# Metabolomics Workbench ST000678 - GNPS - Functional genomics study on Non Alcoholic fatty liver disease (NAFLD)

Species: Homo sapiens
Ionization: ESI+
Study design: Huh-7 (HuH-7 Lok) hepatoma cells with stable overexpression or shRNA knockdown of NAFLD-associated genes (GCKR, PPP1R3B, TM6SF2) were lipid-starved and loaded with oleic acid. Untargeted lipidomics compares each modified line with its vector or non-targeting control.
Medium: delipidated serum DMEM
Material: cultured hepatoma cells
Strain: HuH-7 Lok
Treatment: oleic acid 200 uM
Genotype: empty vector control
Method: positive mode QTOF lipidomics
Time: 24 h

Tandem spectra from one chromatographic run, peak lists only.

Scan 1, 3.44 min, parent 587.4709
(252.156, 20)
(358.307, 1)
(358.316, 1)
(527.226, 1)
(527.258, 1)
(543.194, 1)
(570.290, 1)
(570.377, 4)
(585.587, 1)
(587.476, 100)

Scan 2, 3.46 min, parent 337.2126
(59.063, 100)
(279.093, 5)
(337.212, 61)

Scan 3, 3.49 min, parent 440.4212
(59.062, 21)
(88.113, 3)
(180.982, 4)
(198.992, 4)
(207.143, 2)
(215.181, 3)
(339.197, 3)
(377.310, 2)
(387.345, 4)
(395.339, 2)
(399.256, 6)
(399.280, 5)
(399.319, 13)
(405.318, 4)
(405.367, 2)
(422.317, 5)
(422.382, 4)
(423.237, 8)
(423.319, 10)
(423.347, 2)
(423.387, 8)
(440.422, 100)

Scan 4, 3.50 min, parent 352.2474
(59.063, 4)
(59.068, 2)
(74.097, 100)
(79.058, 4)
(86.103, 4)
(95.083, 3)
(123.115, 5)
(127.091, 14)
(135.116, 3)
(231.915, 6)
(237.134, 9)
(269.167, 7)
(270.269, 3)
(270.282, 7)
(279.096, 2)
(279.234, 5)
(317.201, 5)
(317.285, 3)
(318.289, 8)
(335.298, 64)
(352.252, 97)

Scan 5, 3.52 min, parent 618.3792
(88.112, 18)
(133.088, 3)
(217.199, 3)
(266.170, 1)
(332.872, 2)
(455.340, 1)
(558.391, 3)
(601.420, 11)
(609.938, 2)
(618.375, 100)

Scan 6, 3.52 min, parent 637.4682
(89.060, 3)
(117.089, 3)
(133.083, 4)
(155.098, 1)
(177.109, 4)
(221.142, 2)
(265.168, 1)
(295.130, 2)
(337.019, 2)
(341.337, 1)
(377.803, 2)
(393.102, 2)
(449.141, 1)
(469.123, 3)
(502.817, 4)
(525.172, 5)
(525.190, 3)
(581.242, 22)
(581.277, 4)
(628.952, 16)
(635.406, 2)
(637.469, 100)

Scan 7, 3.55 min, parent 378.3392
(84.082, 3)
(100.113, 25)
(113.136, 5)
(136.121, 3)
(149.023, 71)
(150.028, 38)
(167.032, 16)
(218.052, 5)
(223.201, 5)
(224.213, 4)
(255.977, 4)
(256.957, 5)
(257.964, 9)
(279.163, 6)
(280.168, 19)
(336.236, 6)
(337.226, 6)
(343.221, 17)
(343.303, 7)
(360.315, 14)
(361.309, 17)
(378.342, 100)

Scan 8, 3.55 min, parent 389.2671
(69.072, 9)
(71.088, 2)
(111.118, 8)
(121.029, 3)
(129.053, 8)
(129.128, 8)
(130.059, 3)
(147.065, 2)
(149.023, 100)
(167.033, 15)
(241.178, 3)
(242.179, 5)
(260.192, 4)
(261.158, 2)
(277.131, 6)
(279.156, 5)
(345.026, 3)
(371.319, 5)
(372.320, 17)
(389.270, 76)

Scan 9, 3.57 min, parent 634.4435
(89.059, 2)
(133.083, 3)
(165.091, 1)
(177.113, 3)
(183.100, 1)
(184.077, 1)
(247.206, 1)
(255.158, 1)
(289.230, 1)
(291.242, 1)
(335.295, 1)
(338.349, 1)
(414.264, 1)
(491.313, 2)
(493.399, 1)
(574.307, 3)
(599.432, 2)
(616.422, 2)
(617.379, 4)
(617.426, 12)
(617.472, 2)
(634.453, 100)

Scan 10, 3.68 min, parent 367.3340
(88.078, 2)
(88.112, 100)
(89.116, 36)
(145.100, 3)
(149.024, 2)
(279.099, 2)
(280.095, 2)
(322.305, 7)
(367.336, 65)

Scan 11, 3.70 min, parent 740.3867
(88.113, 14)
(350.339, 3)
(381.297, 2)
(382.291, 1)
(413.261, 1)
(414.267, 1)
(522.259, 1)
(678.177, 1)
(722.669, 1)
(723.439, 1)
(740.387, 100)

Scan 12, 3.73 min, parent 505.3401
(59.063, 5)
(71.088, 2)
(85.103, 3)
(89.060, 11)
(111.113, 3)
(124.080, 2)
(133.086, 21)
(155.101, 3)
(177.110, 10)
(199.124, 4)
(221.141, 6)
(265.167, 4)
(309.187, 4)
(341.340, 6)
(362.221, 16)
(370.733, 8)
(403.381, 3)
(459.269, 3)
(488.363, 7)
(496.877, 100)
(503.309, 9)
(505.340, 34)

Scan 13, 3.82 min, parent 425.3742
(81.073, 3)
(88.111, 3)
(89.057, 2)
(119.080, 3)
(145.098, 3)
(147.115, 4)
(149.026, 5)
(161.131, 3)
(175.150, 4)
(215.179, 2)
(217.201, 2)
(229.196, 4)
(245.192, 3)
(255.214, 3)
(283.243, 3)
(299.258, 3)
(365.326, 4)
(369.307, 2)
(372.338, 7)
(407.368, 24)
(408.374, 3)
(425.374, 100)

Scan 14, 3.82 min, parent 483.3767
(88.112, 2)
(89.060, 5)
(133.085, 8)
(155.100, 1)
(177.112, 4)
(184.070, 2)
(221.141, 3)
(265.159, 2)
(268.259, 3)
(270.271, 2)
(340.209, 7)
(341.339, 4)
(349.242, 26)
(353.218, 3)
(423.270, 3)
(423.305, 2)
(442.295, 3)
(459.285, 3)
(466.353, 8)
(474.863, 53)
(481.829, 3)
(483.377, 100)

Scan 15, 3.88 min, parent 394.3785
(59.063, 24)
(71.088, 8)
(116.143, 5)
(135.117, 5)
(149.023, 54)
(150.027, 62)
(151.028, 63)
(152.030, 21)
(161.131, 4)
(168.038, 9)
(169.038, 14)
(170.038, 7)
(195.123, 7)
(231.217, 5)
(281.168, 8)
(282.171, 9)
(289.253, 10)
(352.189, 6)
(359.242, 8)
(359.333, 43)
(377.272, 7)
(377.345, 100)

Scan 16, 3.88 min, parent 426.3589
(69.076, 6)
(71.092, 12)
(88.114, 23)
(91.053, 10)
(119.082, 25)
(121.103, 16)
(123.115, 29)
(136.976, 29)
(184.977, 34)
(217.191, 5)
(241.145, 5)
(349.351, 26)
(385.302, 35)
(391.349, 73)
(391.367, 35)
(409.227, 71)
(409.358, 100)
(409.393, 14)

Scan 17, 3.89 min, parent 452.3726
(91.059, 4)
(119.086, 4)
(123.118, 4)
(133.107, 4)
(145.099, 5)
(157.098, 4)
(159.118, 5)
(171.120, 8)
(177.119, 4)
(189.161, 5)
(205.202, 5)
(219.219, 4)
(239.149, 6)
(259.241, 12)
(265.184, 4)
(269.233, 4)
(315.309, 6)
(325.284, 21)
(343.302, 43)
(417.354, 4)
(435.348, 100)
(452.375, 85)

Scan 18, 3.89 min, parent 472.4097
(59.064, 18)
(88.118, 1)
(102.126, 3)
(113.062, 1)
(139.084, 1)
(301.148, 1)
(413.260, 24)
(414.256, 5)
(414.274, 14)
(414.323, 4)
(423.313, 3)
(472.411, 100)

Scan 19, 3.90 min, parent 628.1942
(207.031, 6)
(223.064, 21)
(241.075, 3)
(266.999, 17)
(281.050, 18)
(297.083, 7)
(341.018, 16)
(355.070, 85)
(371.102, 100)
(389.114, 3)
(429.090, 17)
(445.118, 29)
(593.157, 8)
(611.166, 5)
(628.193, 78)

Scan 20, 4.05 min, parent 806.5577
(413.265, 42)
(414.269, 89)
(415.272, 87)
(416.274, 41)
(806.550, 100)

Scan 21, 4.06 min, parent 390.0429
(57.074, 2)
(95.090, 6)
(149.020, 100)
(167.034, 31)
(279.158, 87)
(311.284, 11)
(311.296, 6)
(355.289, 27)
(373.270, 12)
(373.315, 37)

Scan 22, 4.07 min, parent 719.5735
(149.022, 1)
(184.072, 24)
(185.079, 2)
(329.161, 1)
(329.247, 1)
(413.254, 1)
(413.280, 2)
(701.615, 3)
(719.568, 100)

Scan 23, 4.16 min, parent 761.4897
(179.105, 3)
(184.073, 2)
(203.146, 1)
(219.174, 52)
(602.485, 1)
(632.335, 1)
(688.402, 2)
(743.533, 4)
(744.461, 6)
(761.484, 100)

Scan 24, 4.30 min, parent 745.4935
(163.112, 5)
(184.073, 32)
(219.173, 100)
(416.184, 5)
(475.262, 4)
(561.447, 14)
(562.450, 43)
(604.488, 28)
(630.564, 5)
(672.393, 6)
(685.448, 5)
(686.407, 6)
(686.446, 38)
(702.474, 6)
(727.518, 12)
(728.472, 14)
(728.536, 5)

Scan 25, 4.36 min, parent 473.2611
(59.064, 20)
(97.076, 1)
(301.140, 4)
(301.153, 3)
(377.272, 5)
(413.268, 58)
(414.275, 3)
(414.288, 8)
(415.284, 5)
(473.268, 100)

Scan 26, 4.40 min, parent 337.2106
(59.063, 100)
(279.092, 6)
(337.213, 71)

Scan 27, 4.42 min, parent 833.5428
(163.111, 3)
(219.174, 9)
(514.302, 1)
(524.272, 1)
(542.290, 2)
(570.358, 1)
(580.339, 5)
(598.346, 29)
(686.386, 1)
(704.397, 12)
(742.454, 2)
(760.452, 39)
(798.510, 1)
(815.557, 1)
(816.516, 13)
(830.899, 2)
(833.542, 100)

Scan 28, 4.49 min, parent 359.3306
(71.086, 2)
(81.068, 2)
(109.102, 2)
(123.114, 2)
(135.113, 1)
(163.113, 2)
(193.158, 3)
(219.162, 2)
(230.045, 2)
(243.201, 2)
(257.223, 2)
(261.220, 2)
(263.245, 3)
(271.236, 2)
(273.254, 2)
(289.249, 10)
(298.952, 2)
(301.142, 11)
(341.303, 2)
(341.332, 9)
(342.095, 15)
(359.331, 100)

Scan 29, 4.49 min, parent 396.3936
(59.063, 100)
(321.327, 2)
(338.340, 13)
(379.361, 2)
(396.395, 100)

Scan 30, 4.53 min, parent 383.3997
(81.071, 3)
(121.102, 2)
(175.117, 2)
(247.253, 3)
(301.142, 100)
(323.005, 4)
(323.233, 2)
(338.332, 5)
(338.347, 4)
(365.308, 4)
(365.329, 4)
(366.336, 3)
(366.375, 2)
(383.399, 76)
